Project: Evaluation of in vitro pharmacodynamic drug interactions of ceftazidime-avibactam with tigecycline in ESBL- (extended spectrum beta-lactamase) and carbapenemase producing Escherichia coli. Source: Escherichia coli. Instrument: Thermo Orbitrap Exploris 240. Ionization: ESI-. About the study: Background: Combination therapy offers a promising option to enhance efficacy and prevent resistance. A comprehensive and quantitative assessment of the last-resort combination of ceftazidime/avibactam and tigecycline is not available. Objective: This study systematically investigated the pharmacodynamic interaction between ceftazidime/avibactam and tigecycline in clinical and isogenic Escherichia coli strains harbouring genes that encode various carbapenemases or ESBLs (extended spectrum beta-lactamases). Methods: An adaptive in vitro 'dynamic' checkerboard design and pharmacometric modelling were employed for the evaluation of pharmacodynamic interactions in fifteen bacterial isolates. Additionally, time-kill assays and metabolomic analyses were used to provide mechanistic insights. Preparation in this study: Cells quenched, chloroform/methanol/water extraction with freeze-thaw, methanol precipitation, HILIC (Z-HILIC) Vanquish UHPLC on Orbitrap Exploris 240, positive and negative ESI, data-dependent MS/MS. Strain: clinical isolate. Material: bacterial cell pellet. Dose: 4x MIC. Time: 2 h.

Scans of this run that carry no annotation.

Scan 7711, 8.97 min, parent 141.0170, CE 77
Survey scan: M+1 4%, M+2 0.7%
59.014:100

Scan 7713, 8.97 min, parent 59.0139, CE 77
55.538:47 59.014:100

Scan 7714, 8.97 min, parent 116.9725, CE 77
59.014:100 73.030:21 77.472:19 95.484:18

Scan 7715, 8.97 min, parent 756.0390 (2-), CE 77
158.867:88 163.720:76 250.454:88 436.167:92 555.544:82 829.722:85 860.750:100 1037.481:89

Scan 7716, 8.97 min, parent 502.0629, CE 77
57.080:4 59.014:52 64.062:4 92.048:100 141.017:54 174.051:71

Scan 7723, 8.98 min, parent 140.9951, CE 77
59.014:100

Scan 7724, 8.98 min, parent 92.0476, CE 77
40.473:2 42.772:2 59.605:2 66.764:2 92.048:100

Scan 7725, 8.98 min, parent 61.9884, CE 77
45.994:9 50.974:1 61.988:100

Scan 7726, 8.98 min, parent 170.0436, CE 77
59.014:8 88.041:100

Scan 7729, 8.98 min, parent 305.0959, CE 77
59.014:100 141.017:55

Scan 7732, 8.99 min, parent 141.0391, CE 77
59.014:100

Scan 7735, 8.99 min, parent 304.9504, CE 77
59.014:100 141.017:52

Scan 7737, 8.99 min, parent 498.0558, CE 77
59.014:49 88.041:100 141.017:63 170.044:91

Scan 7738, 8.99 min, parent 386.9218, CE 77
59.014:84 141.017:100

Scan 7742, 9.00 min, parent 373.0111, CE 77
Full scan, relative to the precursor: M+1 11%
59.014:100 127.001:81 141.017:62

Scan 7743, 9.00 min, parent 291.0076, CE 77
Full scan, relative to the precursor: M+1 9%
59.014:100 127.001:59 141.017:28

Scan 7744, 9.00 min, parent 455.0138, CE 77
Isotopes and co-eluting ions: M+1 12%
59.014:100 127.001:82 141.017:84 209.006:3

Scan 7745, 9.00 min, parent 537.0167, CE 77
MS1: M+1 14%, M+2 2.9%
59.014:65 127.001:80 141.017:100 209.005:4 223.021:4

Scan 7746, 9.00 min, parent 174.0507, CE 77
59.014:8 92.048:100

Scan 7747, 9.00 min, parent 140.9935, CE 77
59.014:100

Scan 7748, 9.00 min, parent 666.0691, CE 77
92.048:76 141.017:81 174.051:100 223.020:7 256.055:5

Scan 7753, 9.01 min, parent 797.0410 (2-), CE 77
223.020:95 305.023:100 387.026:17

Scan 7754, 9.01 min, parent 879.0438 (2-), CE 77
223.020:77 305.023:100 387.026:31

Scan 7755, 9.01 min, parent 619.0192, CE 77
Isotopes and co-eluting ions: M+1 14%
127.001:57 141.017:100 209.004:6 223.020:7

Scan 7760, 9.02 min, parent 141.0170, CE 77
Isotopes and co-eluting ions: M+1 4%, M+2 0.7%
59.014:100

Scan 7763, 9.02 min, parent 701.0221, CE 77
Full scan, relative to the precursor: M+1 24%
127.001:52 141.017:100 209.005:8 223.020:10 291.009:6 305.023:4

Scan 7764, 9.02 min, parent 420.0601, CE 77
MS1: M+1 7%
59.014:47 92.048:100 104.065:4 141.017:34 170.790:4 174.051:60 277.791:4 303.208:4

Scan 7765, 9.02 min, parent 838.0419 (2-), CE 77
187.883:66 223.020:100 305.021:80

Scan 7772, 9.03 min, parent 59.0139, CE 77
49.052:40 59.014:100

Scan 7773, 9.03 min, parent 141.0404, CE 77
59.014:100

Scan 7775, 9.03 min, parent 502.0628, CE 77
59.014:55 67.030:5 92.048:100 92.083:5 141.017:44 174.051:78 258.994:6

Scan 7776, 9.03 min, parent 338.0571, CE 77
51.080:5 59.014:26 92.048:100 120.007:5 141.018:9 174.050:23 205.027:5

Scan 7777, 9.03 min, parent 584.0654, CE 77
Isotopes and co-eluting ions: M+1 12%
92.048:98 141.017:91 142.874:7 174.051:100 287.958:6 376.312:8 402.959:6 406.755:7

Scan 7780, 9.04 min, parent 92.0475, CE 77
43.279:1 46.660:1 53.037:1 60.425:1 84.915:1 92.048:100

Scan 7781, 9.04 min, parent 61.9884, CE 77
45.993:7 61.988:100

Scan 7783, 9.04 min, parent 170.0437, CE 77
59.014:11 66.641:3 88.041:100 153.066:5

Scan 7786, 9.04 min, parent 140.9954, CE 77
59.014:100

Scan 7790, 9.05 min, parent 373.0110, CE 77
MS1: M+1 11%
59.014:100 127.001:77 141.017:58

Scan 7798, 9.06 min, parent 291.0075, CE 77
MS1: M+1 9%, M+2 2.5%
59.014:100 127.002:64 141.017:30

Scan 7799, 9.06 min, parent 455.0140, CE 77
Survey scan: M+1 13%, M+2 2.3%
59.014:100 127.001:72 141.017:75

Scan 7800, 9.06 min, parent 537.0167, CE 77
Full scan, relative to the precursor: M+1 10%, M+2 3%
59.014:66 127.001:82 141.017:100 209.005:6 223.020:4

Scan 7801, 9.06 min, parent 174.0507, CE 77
59.014:10 92.048:100

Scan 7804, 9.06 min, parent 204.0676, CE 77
59.014:3 76.032:76 122.065:100

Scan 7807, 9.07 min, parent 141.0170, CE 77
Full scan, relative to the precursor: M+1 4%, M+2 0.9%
59.014:100

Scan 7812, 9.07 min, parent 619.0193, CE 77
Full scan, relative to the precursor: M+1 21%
127.001:66 141.017:100 209.005:8 223.020:5

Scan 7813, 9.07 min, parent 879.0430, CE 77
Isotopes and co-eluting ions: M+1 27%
141.017:100 223.020:18 305.023:15

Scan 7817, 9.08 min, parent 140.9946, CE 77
59.014:100

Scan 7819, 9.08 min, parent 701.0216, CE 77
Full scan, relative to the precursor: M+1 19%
127.001:51 141.017:100 209.005:8 223.020:11 291.007:5 305.023:5

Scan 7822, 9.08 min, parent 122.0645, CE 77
76.032:100 122.065:22

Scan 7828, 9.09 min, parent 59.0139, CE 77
51.677:37 59.014:100

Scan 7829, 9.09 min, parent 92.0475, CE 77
59.436:2 81.080:2 83.392:2 92.048:100

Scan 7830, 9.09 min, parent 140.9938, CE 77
59.014:100

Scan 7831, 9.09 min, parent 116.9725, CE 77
59.014:100 73.029:43 99.926:29

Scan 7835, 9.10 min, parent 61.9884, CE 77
45.993:9 61.988:100

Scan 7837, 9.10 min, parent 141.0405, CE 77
59.014:100

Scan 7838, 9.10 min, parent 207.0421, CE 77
61.988:100 76.032:8 122.064:8

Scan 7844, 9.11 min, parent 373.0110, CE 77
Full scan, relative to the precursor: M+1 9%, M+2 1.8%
59.014:100 127.001:78 141.017:53

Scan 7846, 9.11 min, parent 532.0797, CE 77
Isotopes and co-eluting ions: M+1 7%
59.014:14 76.031:13 122.064:100 141.017:17 204.068:40

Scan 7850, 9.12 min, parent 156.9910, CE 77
54.152:9 59.014:100 61.493:8 125.696:8

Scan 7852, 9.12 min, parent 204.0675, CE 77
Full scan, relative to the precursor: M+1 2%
76.032:61 122.065:100
